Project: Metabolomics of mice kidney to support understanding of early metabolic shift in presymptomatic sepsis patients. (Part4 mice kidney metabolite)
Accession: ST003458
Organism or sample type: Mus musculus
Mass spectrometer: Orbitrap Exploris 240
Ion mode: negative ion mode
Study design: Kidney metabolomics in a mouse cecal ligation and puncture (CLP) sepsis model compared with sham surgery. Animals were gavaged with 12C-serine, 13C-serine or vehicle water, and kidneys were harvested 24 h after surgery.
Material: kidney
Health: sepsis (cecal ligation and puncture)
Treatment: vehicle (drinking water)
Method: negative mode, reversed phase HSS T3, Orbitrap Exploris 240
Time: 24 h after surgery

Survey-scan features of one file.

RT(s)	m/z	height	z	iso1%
16	465.787	2.6e5	1	32
16	511.793	2.5e5	1	29
16	116.929	2.4e5	-	-
16	154.947	1.6e5	-	-
16	461.795	1.2e5	-	-
16	498.785	8.1e4	-	-
17	98.907	3.4e5	-	-
17	344.866	2.7e5	1	13
17	308.864	2.1e5	-	-
17	102.934	1.5e5	-	-
17	494.790	1.5e5	1	26
17	349.868	1.2e5	-	-
17	362.875	1.2e5	1	27
17	611.717	9.7e4	1	32
17	188.933	9.2e4	-	-
17	554.719	9.2e4	1	32
17	100.905	9.2e4	-	-
17	482.790	8.2e4	1	39
17	148.919	8.0e4	-	-
17	200.933	7.8e4	-	-
17	298.835	7.7e4	-	-
17	262.858	7.5e4	-	-
17	330.887	7.0e4	-	-
17	316.870	6.6e4	1	36
17	180.900	3.6e5	-	-
17	170.941	3.1e5	-	-
17	136.910	2.6e5	-	-
17	307.856	2.2e5	-	-
17	326.830	2.1e5	1	12
17	144.943	1.7e5	-	-
17	126.881	1.6e5	-	-
17	170.871	1.4e5	-	-
17	182.897	1.2e5	-	-
17	197.940	1.0e5	-	-
17	128.878	1.0e5	-	-
17	416.796	1.0e5	-	-
17	121.913	8.5e4	-	-
17	334.864	7.6e4	-	-
17	232.931	7.1e4	-	-
18	172.868	9.9e4	-	-
18	210.885	8.3e4	-	-
18	453.786	7.7e4	1	22
19	157.872	4.6e5	-	-
19	232.764	1.3e5	-	-
19	159.869	1.1e5	-	-
19	196.941	1.1e5	-	-
19	138.907	7.6e4	-	-
19	138.860	7.2e4	-	-
19	334.838	1.2e5	-	-
19	234.761	8.4e4	-	-
19	178.880	8.1e4	-	-
19	230.766	6.9e4	-	-
21	136.863	3.9e5	-	-
30	123.902	1.5e5	-	-
30	129.936	1.1e5	-	-
41	100.934	2.6e5	-	-
41	129.936	2.5e5	-	-
41	153.913	1.9e5	-	-
41	219.863	1.9e5	-	-
41	85.947	8.9e4	-	-
42	315.864	9.6e4	-	-
44	123.902	1.7e5	-	-
44	352.853	8.1e4	-	-
48	213.873	1.0e5	-	-
49	187.874	1.9e5	-	-
49	102.934	8.8e4	-	-
51	123.902	1.7e5	-	-
52	89.024	4.0e5	-	-
52	169.907	7.4e4	-	-
52	163.847	1.9e5	-	-
52	293.885	1.1e5	-	-
53	207.837	4.7e5	-	-
53	265.890	8.8e4	-	-
54	199.899	2.3e5	-	-
54	209.834	1.6e5	-	-
54	129.867	1.6e5	-	-
54	238.875	1.5e5	-	-
54	223.902	1.4e5	-	-
54	189.871	1.4e5	-	-
54	148.879	1.1e5	-	-
54	143.884	1.1e5	-	-
54	123.878	1.1e5	-	-
54	275.918	1.0e5	-	-
54	220.909	8.7e4	-	-
54	252.916	8.5e4	-	-
55	102.949	3.4e5	1	4
55	229.874	2.4e5	-	-
55	160.842	2.2e5	-	-
55	134.988	1.5e5	-	-
55	128.878	9.2e4	-	-
55	162.893	7.1e4	-	-
56	162.839	2.1e5	-	-
56	221.842	1.1e5	-	-
56	231.871	9.0e4	-	-
56	334.838	8.7e4	1	19
57	219.845	1.7e5	-	-
57	197.808	9.0e4	-	-
58	205.840	4.7e5	-	-
58	165.844	6.7e4	-	-
58	161.850	1.8e5	-	-
59	133.907	1.1e5	-	-
60	248.904	1.2e5	-	-
61	233.931	1.7e5	-	-
61	294.880	1.6e5	1	25
61	275.906	1.6e5	-	-
61	297.878	7.5e4	-	-
61	402.917	4.5e5	1	31
61	131.984	3.7e5	1	12
61	304.871	3.4e5	1	21
61	163.941	2.9e5	-	-
61	129.936	2.9e5	-	-
61	302.874	2.8e5	1	16
61	386.939	2.7e5	-	-
61	312.903	2.6e5	-	-
61	179.936	2.2e5	-	-
61	418.893	1.8e5	1	23
61	314.900	1.7e5	-	-
61	289.949	1.4e5	1	29
61	178.949	1.3e5	-	-
61	320.886	1.3e5	-	-
61	516.897	1.2e5	-	-
61	387.940	1.2e5	-	-
61	340.946	1.1e5	1	38
61	532.874	1.1e5	1	33
61	316.898	1.0e5	-	-
61	110.943	1.0e5	-	-
61	274.879	1.0e5	-	-
61	434.867	9.9e4	1	24
61	276.876	9.7e4	-	-
61	244.964	9.6e4	-	-
61	173.926	9.5e4	-	-
61	303.913	9.4e4	-	-
61	154.933	9.0e4	-	-
61	388.936	9.0e4	1	36
61	85.947	8.7e4	-	-
61	102.989	8.3e4	-	-
61	548.848	8.0e4	-	-
61	284.908	7.8e4	-	-
61	262.930	7.6e4	-	-
61	517.898	7.4e4	-	-
61	518.895	6.9e4	-	-
61	144.904	6.8e4	-	-
62	304.909	4.6e5	1	19
62	146.901	7.7e4	-	-
63	114.989	3.2e5	-	-
63	136.872	2.2e5	1	7
63	134.988	1.3e5	-	-
63	180.862	1.0e5	-	-
63	178.865	9.1e4	-	-
63	96.960	3.6e5	-	-
63	625.186	2.7e5	-	-
64	259.022	1.4e5	-	-
64	161.093	9.6e4	-	-
65	145.098	5.3e5	-	-
65	178.880	4.4e5	-	-
65	226.966	1.4e5	-	-
65	84.991	1.4e5	-	-
65	242.944	9.3e4	-	-
65	198.918	4.1e5	-	-
65	232.902	3.3e5	-	-
65	176.936	3.1e5	-	-
65	284.916	2.9e5	-	-
65	130.958	2.5e5	-	-
65	194.946	2.2e5	-	-
65	344.854	2.0e5	-	-
65	146.946	1.8e5	-	-
65	328.880	1.5e5	-	-
65	258.916	1.1e5	-	-
65	98.974	9.5e4	-	-
65	214.892	9.1e4	-	-
67	118.931	4.8e5	-	-
67	260.999	3.1e5	-	-
67	258.038	1.5e5	-	-
67	161.850	4.7e5	-	-
67	132.946	3.1e5	-	-
67	120.012	2.5e5	-	-
67	216.135	2.1e5	-	-
67	172.023	1.4e5	-	-
67	157.863	1.3e5	-	-
67	136.910	1.0e5	-	-
68	203.799	5.1e5	-	-
68	191.995	4.7e5	-	-
68	163.847	4.5e5	-	-
68	136.863	4.5e5	-	-
68	209.834	3.8e5	-	-
68	279.027	3.4e5	-	-
68	125.873	3.0e5	-	-
68	201.071	2.3e5	-	-
68	127.870	2.3e5	-	-
68	199.937	1.8e5	-	-
68	165.844	1.6e5	-	-
68	161.045	1.5e5	-	-
68	203.074	1.3e5	-	-
68	307.151	1.2e5	-	-
68	203.087	1.1e5	-	-
68	138.860	8.0e4	-	-
69	88.040	4.9e5	-	-
69	79.957	3.3e5	-	-
69	221.984	2.3e5	-	-
69	499.052	2.2e5	-	-
69	113.036	1.8e5	-	-
69	291.049	1.7e5	-	-
69	260.125	1.5e5	-	-
69	296.021	1.2e5	-	-
69	223.932	1.2e5	-	-
69	125.004	1.1e5	-	-
69	251.018	9.3e4	-	-
69	472.014	9.0e4	-	-
69	137.036	7.1e4	-	-
69	219.082	6.9e4	-	-
69	113.024	5.3e5	-	-
69	131.035	4.7e5	-	-
69	103.004	4.4e5	-	-
69	191.067	3.7e5	-	-
69	318.050	3.0e5	-	-
69	175.025	2.6e5	-	-
69	133.014	2.6e5	-	-
69	178.815	2.4e5	-	-
69	205.035	2.1e5	-	-
69	239.844	2.0e5	-	-
69	72.993	1.6e5	-	-
69	269.938	1.5e5	-	-
69	217.865	1.4e5	-	-
69	176.817	1.3e5	-	-
69	180.813	1.2e5	-	-
69	255.822	1.2e5	-	-
69	157.014	1.2e5	-	-
69	257.819	1.2e5	-	-
69	85.030	1.1e5	-	-
69	163.025	1.1e5	-	-
69	303.921	6.9e4	-	-
69	272.959	6.7e4	-	-
70	229.012	3.4e5	-	-
70	142.944	3.0e5	-	-
70	214.049	2.6e5	-	-
70	218.078	2.5e5	-	-
70	115.004	2.3e5	-	-
70	147.030	1.8e5	-	-
70	168.981	1.6e5	-	-
70	85.947	1.6e5	-	-
70	215.869	1.4e5	-	-
70	158.931	1.3e5	-	-
70	259.013	1.0e5	-	-
70	144.952	9.4e4	-	-
70	113.942	8.9e4	-	-
70	310.941	7.7e4	-	-
71	186.934	4.9e5	-	-
71	449.108	4.8e5	-	-
71	189.940	4.7e5	-	-
71	141.936	4.6e5	-	-
71	129.936	3.6e5	-	-
71	241.094	3.2e5	-	-
71	201.052	2.2e5	-	-
71	196.029	2.2e5	-	-
71	221.903	1.6e5	-	-
71	161.009	1.5e5	-	-
71	177.913	1.3e5	-	-
71	100.934	1.0e5	-	-
71	246.146	8.2e4	-	-
71	391.109	4.1e5	-	-
71	274.141	2.8e5	-	-
71	289.974	2.3e5	-	-
71	236.078	1.9e5	-	-
71	209.030	1.8e5	-	-
71	326.099	1.6e5	-	-
71	161.057	1.4e5	-	-
72	258.979	3.1e5	-	-
72	159.030	1.7e5	-	-
72	307.115	1.4e5	-	-
72	170.941	1.3e5	-	-
72	127.051	1.0e5	-	-
72	299.919	7.7e4	-	-
72	226.039	6.9e4	-	-
73	202.084	4.3e5	-	-
73	129.019	2.9e5	-	-
73	225.099	2.3e5	-	-
73	253.057	1.4e5	-	-
73	273.029	9.2e4	-	-
73	255.110	8.0e4	-	-
73	217.976	8.0e4	-	-
73	189.052	5.2e5	-	-
73	302.101	4.0e5	-	-
73	399.095	3.4e5	-	-
73	369.085	2.5e5	-	-
73	322.095	1.9e5	-	-
73	242.080	1.8e5	-	-
73	156.078	1.6e5	-	-
73	171.041	1.5e5	-	-
73	293.050	1.4e5	-	-
73	221.048	1.1e5	-	-
73	379.117	1.0e5	-	-
73	174.102	9.0e4	-	-
73	91.004	7.1e4	-	-
74	382.104	5.0e5	-	-
74	245.971	3.5e5	-	-
74	286.974	3.4e5	1	16
74	352.093	2.6e5	-	-
74	315.081	2.5e5	-	-
74	138.971	2.3e5	-	-
74	366.109	2.0e5	-	-
74	246.073	1.7e5	-	-
74	253.050	1.6e5	-	-
74	397.080	1.1e5	-	-
74	147.043	1.1e5	-	-
74	168.028	1.0e5	-	-
74	152.996	9.8e4	-	-
74	331.056	8.6e4	-	-
74	226.801	4.7e5	-	-
74	322.083	3.4e5	-	-
74	368.124	2.6e5	-	-
74	347.018	2.5e5	-	-
74	346.010	1.8e5	-	-
74	235.942	1.0e5	-	-
74	259.105	9.5e4	-	-
75	275.054	3.8e5	-	-
75	187.038	3.7e5	-	-
75	119.035	2.5e5	-	-
75	75.009	2.4e5	-	-
75	239.077	1.8e5	-	-
75	427.127	1.8e5	-	-
75	260.137	1.6e5	-	-
75	387.118	1.4e5	-	-
75	229.047	1.4e5	-	-
75	189.035	1.1e5	-	-
76	333.178	4.2e5	1	15
76	384.076	4.2e5	-	-
76	145.931	3.9e5	-	-
76	118.993	2.4e5	-	-
76	140.984	2.1e5	-	-
76	300.130	1.9e5	-	-
76	95.935	1.6e5	-	-
76	338.114	1.6e5	-	-
76	206.086	1.5e5	-	-
76	396.199	1.3e5	-	-
76	247.057	1.2e5	-	-
76	397.116	1.1e5	-	-
77	101.024	4.4e5	-	-
77	71.014	3.7e5	-	-
77	298.114	2.5e5	-	-
77	227.077	1.0e5	-	-
77	357.077	8.4e4	-	-
77	308.099	5.2e5	1	16
77	161.046	2.0e5	-	-
77	143.035	1.2e5	-	-
77	279.005	8.0e4	-	-
77	230.126	7.9e4	-	-
77	321.131	7.6e4	-	-
78	71.014	4.6e5	-	-
78	164.039	2.3e5	-	-
79	87.009	3.6e5	-	-
79	293.049	2.5e5	-	-
79	209.067	2.3e5	-	-
79	115.004	1.8e5	-	-
79	236.078	1.2e5	-	-
79	174.088	1.0e5	-	-
79	244.142	5.1e5	-	-
79	157.872	4.8e5	-	-
79	216.994	4.6e5	-	-
79	245.043	4.5e5	-	-
79	196.986	4.0e5	-	-
79	206.973	3.3e5	-	-
79	99.009	2.0e5	-	-
79	257.072	1.7e5	-	-
79	159.869	1.3e5	-	-
79	272.992	1.1e5	-	-
79	117.019	9.5e4	-	-
80	182.059	4.6e5	-	-
80	425.107	2.1e5	-	-
80	260.089	1.6e5	-	-
80	288.120	9.9e4	-	-
80	129.019	9.0e4	-	-
80	185.947	3.6e5	-	-
80	242.080	3.3e5	-	-
80	224.803	3.1e5	-	-
80	393.033	2.7e5	-	-
80	220.083	2.4e5	-	-
80	226.801	2.4e5	-	-
80	141.936	2.2e5	-	-
80	361.011	2.0e5	-	-
80	233.929	2.0e5	-	-
80	335.076	1.9e5	1	22
80	474.151	1.6e5	-	-
80	142.944	1.5e5	-	-
80	282.999	1.4e5	-	-
80	560.141	1.3e5	-	-
80	266.088	1.2e5	-	-
80	527.139	1.2e5	-	-
80	201.071	1.2e5	-	-
80	203.087	8.2e4	-	-
81	229.937	4.0e5	-	-
81	157.931	4.0e5	-	-
81	143.952	3.1e5	-	-
81	216.099	2.6e5	-	-
81	175.942	2.5e5	-	-
81	609.993	2.4e5	-	-
81	282.921	2.0e5	-	-
81	283.939	1.9e5	-	-
81	189.940	1.9e5	-	-
81	306.083	1.8e5	-	-
81	424.971	1.7e5	-	-
